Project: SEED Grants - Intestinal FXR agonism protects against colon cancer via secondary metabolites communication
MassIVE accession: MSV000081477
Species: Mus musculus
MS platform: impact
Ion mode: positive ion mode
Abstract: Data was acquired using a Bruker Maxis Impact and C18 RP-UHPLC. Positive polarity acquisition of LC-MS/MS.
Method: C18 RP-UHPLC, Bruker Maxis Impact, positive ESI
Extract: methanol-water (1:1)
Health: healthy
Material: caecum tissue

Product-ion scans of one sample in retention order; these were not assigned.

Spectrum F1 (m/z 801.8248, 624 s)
s [30-100%]: m/z 233.1744 / 175.1331 / 117.0908 / 447.2930 / 505.3341 / 389.2565 / 583.3879 / 767.5113 / 496.3282 / 473.9827 / 627.4235 / 593.3902 / 641.4484 / 651.4409 / 115.0768 / 371.2378 / 554.8737 / 157.1050 / 612.9160 / 680.4698 / 583.8893 / 709.4727
m [10-30%]: m/z 621.4233 / 415.9403 / 453.2974 / 467.8154 / 679.4589 / 685.4624 / 563.3796 / 467.3106 / 795.5457 / 186.1289 / 361.2200 / 622.4284 / 554.3725 / 710.4775

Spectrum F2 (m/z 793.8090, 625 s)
s [30-100%]: m/z 793.7977 / 117.0914 / 605.4042 / 621.4237 / 389.2562 / 175.1353 / 554.3710 / 737.5109 / 549.3560 / 679.4647
m [10-30%]: m/z 233.1746 / 505.3344 / 563.3779 / 641.9374 / 605.9150 / 670.9613 / 447.2909 / 663.4456 / 496.3346 / 115.0754 / 493.3335 / 728.4955 / 409.2676 / 489.3223 / 491.3246 / 490.3295 / 474.3158 / 450.2971 / 438.2899 / 721.9929 / 157.1247 / 622.4293 / 467.3125 / 677.4427 / 448.3119 / 206.1353

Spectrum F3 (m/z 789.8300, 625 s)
s [30-100%]: m/z 233.1757 / 175.1358 / 737.5020 / 679.4622 / 117.0912 / 438.2897 / 447.2944 / 496.3255 / 554.3738 / 641.4295 / 467.8132 / 563.3770 / 429.2880 / 389.2502 / 781.5326 / 505.3312 / 157.1249 / 670.4570 / 549.3636 / 438.7916 / 699.4752 / 491.3125 / 460.3005 / 496.8434 / 605.4039 / 612.9153 / 115.0725 / 622.4227 / 621.4247 / 487.3303 / 525.3461
m [10-30%]: m/z 435.2882 / 583.8954 / 723.4911 / 291.2172 / 409.2690

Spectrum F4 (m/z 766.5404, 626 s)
s [30-100%]: m/z 554.3722 / 496.3318 / 467.3098 / 438.2900 / 612.4152 / 447.2946 / 583.3953 / 641.4368 / 525.3543 / 409.2663 / 505.3364 / 670.4594 / 737.5050 / 563.3790 / 679.4631 / 612.9155 / 380.2476 / 233.1754 / 525.8544 / 389.2537 / 467.8107 / 641.9379 / 554.8747 / 175.1342 / 186.1240 / 496.8343 / 583.8992 / 670.9591 / 117.0906 / 621.4211 / 729.0015 / 699.4782 / 409.7687 / 438.7888 / 728.5016 / 699.9813

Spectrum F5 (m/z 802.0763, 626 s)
s [30-100%]: m/z 175.1344 / 233.1756 / 157.1217 / 117.0908 / 670.4570 / 737.5039 / 795.5464 / 621.4191 / 767.7817 / 467.8145 / 389.2506 / 564.3864 / 291.2147 / 505.3351 / 714.9824 / 482.3152 / 612.4110 / 767.5240 / 464.9778 / 768.0313 / 583.3975 / 598.3967 / 447.2972 / 540.3637 / 503.3282 / 782.5462 / 525.8526 / 467.3170 / 772.5253 / 115.0764 / 554.3708 / 796.5385 / 679.4573 / 719.4913 / 709.4762
m [10-30%]: m/z 496.8314

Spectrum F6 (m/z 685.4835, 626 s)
s [30-100%]: m/z 505.3383 / 447.2928 / 679.4658 / 389.2502 / 621.4196 / 612.4288 / 563.3730 / 564.3804 / 467.3083 / 438.2909 / 331.2119 / 622.4175 / 380.2509 / 467.8129 / 506.3393 / 351.7296 / 371.2453 / 255.1528 / 409.2623 / 641.4272 / 525.8527 / 680.4658 / 554.3808 / 496.3296 / 545.3798 / 632.4162 / 612.9105 / 661.9901 / 466.3021 / 115.0833 / 157.1205 / 197.1142
m [10-30%]: m/z 264.2698 / 525.3422 / 554.8684 / 352.8029

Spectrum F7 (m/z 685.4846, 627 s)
s [30-100%]: m/z 447.2953 / 505.3352 / 679.4616 / 622.4235 / 117.0901 / 389.2522 / 680.4612 / 438.2867 / 506.3469 / 380.2430 / 438.7894 / 496.8358 / 439.2906 / 190.9011 / 621.4195 / 525.3463 / 564.3812 / 563.3845
m [10-30%]: m/z 666.6516 / 233.1751 / 641.4374 / 586.3906 / 670.4695 / 468.3174 / 545.3706 / 175.0356 / 448.3022 / 371.2386 / 377.2482 / 261.1294 / 313.2076 / 331.2107 / 503.3346 / 619.3979 / 409.2659 / 115.0764

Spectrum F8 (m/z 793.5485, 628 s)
s [30-100%]: m/z 793.5482 / 233.1773 / 117.0905 / 583.3905 / 467.3085 / 554.3706 / 583.8898 / 641.4363 / 175.1320
m [10-30%]: m/z 438.2932 / 737.4989 / 612.4229 / 496.3297 / 621.4229 / 563.3808 / 447.2935 / 554.8685 / 679.4626 / 409.7676 / 493.6670 / 612.9270 / 663.4454 / 505.3326 / 487.3214 / 670.4562 / 699.9853 / 584.3927 / 757.5204 / 721.4825 / 663.9473 / 525.3558 / 460.3003 / 692.4727 / 738.5131 / 291.2139 / 186.1264

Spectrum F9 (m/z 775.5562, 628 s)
s [30-100%]: m/z 175.1336 / 117.0915 / 563.3780 / 233.1780 / 447.2934 / 505.3389 / 737.5028 / 621.4212 / 679.4663 / 496.3355 / 467.3108 / 157.1212 / 554.3683 / 186.1255
m [10-30%]: m/z 506.3441 / 583.8936 / 525.3510 / 738.5131 / 438.2911 / 409.2770 / 313.1954 / 680.4769 / 612.4216 / 389.2520 / 322.2087 / 371.2453 / 108.0887 / 699.4746 / 583.3812 / 291.2162 / 381.2504 / 390.2573 / 699.9710 / 387.2424 / 612.9184 / 435.2868

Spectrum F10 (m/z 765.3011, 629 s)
s [30-100%]: m/z 554.3758 / 583.3937 / 467.3112 / 641.4364 / 496.3314 / 175.1327 / 438.2890 / 612.4149 / 525.3527 / 737.5046 / 447.2943 / 679.4626 / 409.2670 / 563.3799 / 233.1761 / 505.3363 / 380.2488 / 621.4208 / 699.4769 / 525.8536 / 583.8955 / 186.1245 / 554.8755 / 389.2570 / 612.9171 / 117.0908 / 670.4578 / 496.8320 / 467.8130 / 435.2878 / 728.4966 / 438.7917 / 641.9370 / 699.9788 / 115.0758 / 331.2098

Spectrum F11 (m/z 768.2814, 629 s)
s [30-100%]: m/z 768.2830 / 525.3516 / 496.3337 / 554.3760 / 467.3098 / 612.4165 / 641.4355 / 583.3945 / 438.2897 / 409.2692 / 737.5062 / 505.3360 / 447.2961 / 670.4588 / 554.8760 / 679.4644 / 699.9785 / 389.2516 / 583.8965 / 641.9384 / 563.3817 / 496.8337 / 612.9172 / 233.1771 / 699.4795
m [10-30%]: m/z 409.7693 / 175.1339 / 670.9576 / 438.7896 / 493.3298 / 380.2468 / 738.5094 / 525.8527 / 473.9843 / 467.8123 / 621.4213

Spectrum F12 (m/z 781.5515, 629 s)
s [30-100%]: m/z 505.3370 / 447.2950 / 409.2693 / 389.2518 / 641.4414 / 496.3309 / 438.2885 / 679.4605 / 554.3760 / 583.3938 / 175.1342 / 233.1762 / 737.5054 / 525.3513 / 117.0909 / 612.4177 / 670.4576 / 621.4238 / 496.8347 / 525.8585 / 467.3087 / 563.3780 / 583.8947 / 728.5013 / 670.9619 / 291.2183 / 641.9392 / 554.8725 / 699.4796 / 215.1441 / 380.2457 / 313.2029
m [10-30%]: m/z 612.9161 / 564.3808 / 729.0019 / 738.5102
